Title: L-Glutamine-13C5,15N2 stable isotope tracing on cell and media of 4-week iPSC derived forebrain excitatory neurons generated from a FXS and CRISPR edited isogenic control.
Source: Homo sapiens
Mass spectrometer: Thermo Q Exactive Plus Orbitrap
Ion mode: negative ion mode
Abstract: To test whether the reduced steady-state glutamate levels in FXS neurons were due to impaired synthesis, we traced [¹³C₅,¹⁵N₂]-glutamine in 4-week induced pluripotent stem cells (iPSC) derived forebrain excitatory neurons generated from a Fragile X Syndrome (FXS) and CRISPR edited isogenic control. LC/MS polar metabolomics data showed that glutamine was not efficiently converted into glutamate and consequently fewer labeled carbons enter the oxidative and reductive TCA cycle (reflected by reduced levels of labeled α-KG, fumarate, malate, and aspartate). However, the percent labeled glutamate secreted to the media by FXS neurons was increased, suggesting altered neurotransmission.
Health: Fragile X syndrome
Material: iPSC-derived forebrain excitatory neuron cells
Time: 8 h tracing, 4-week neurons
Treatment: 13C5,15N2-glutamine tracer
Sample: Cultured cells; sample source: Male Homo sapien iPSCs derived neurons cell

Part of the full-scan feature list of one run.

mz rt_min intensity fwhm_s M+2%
236.078 2.15 1.3e5 11 -
253.145 2.15 2.3e5 10 -
470.135 2.15 1.1e5 9 -
699.218 2.17 5.6e5 6 -
74.005 2.17 5.5e5 6 -
132.029 2.17 2.5e5 9 -
158.060 2.19 3.9e5 10 -
355.074 2.19 3.5e5 13 -
221.082 2.19 1.9e5 7 -
544.180 2.19 1.4e5 10 -
135.011 2.19 1.4e5 10 -
689.173 2.20 6.0e5 9 12
287.086 2.20 1.0e5 9 -
493.167 2.20 8.9e4 7 -
171.059 2.22 5.9e5 10 -
134.046 2.22 5.3e5 7 -
193.048 2.22 4.3e5 9 -
417.074 2.22 3.8e5 10 -
91.021 2.22 2.4e5 37 -
158.126 2.22 2.1e5 7 -
349.087 2.22 1.6e5 5 -
109.998 2.22 1.5e5 10 -
415.082 2.22 1.5e5 5 -
383.092 2.22 1.5e5 4 -
174.055 2.22 1.4e5 7 -
126.066 2.22 1.4e5 6 -
305.097 2.22 1.2e5 5 -
351.120 2.22 1.1e5 7 -
399.087 2.22 9.2e4 6 -
240.108 2.22 8.9e4 4 -
365.081 2.22 9.5e4 7 -
143.107 2.24 8.2e5 16 -
114.037 2.24 4.6e5 9 -
121.028 2.24 3.1e5 6 -
333.065 2.24 1.0e5 7 -
277.018 2.24 4.2e5 9 -
291.109 2.24 1.6e5 9 -
351.034 2.26 1.8e5 9 -
162.055 2.26 1.8e5 14 -
135.970 2.26 1.8e5 31 -
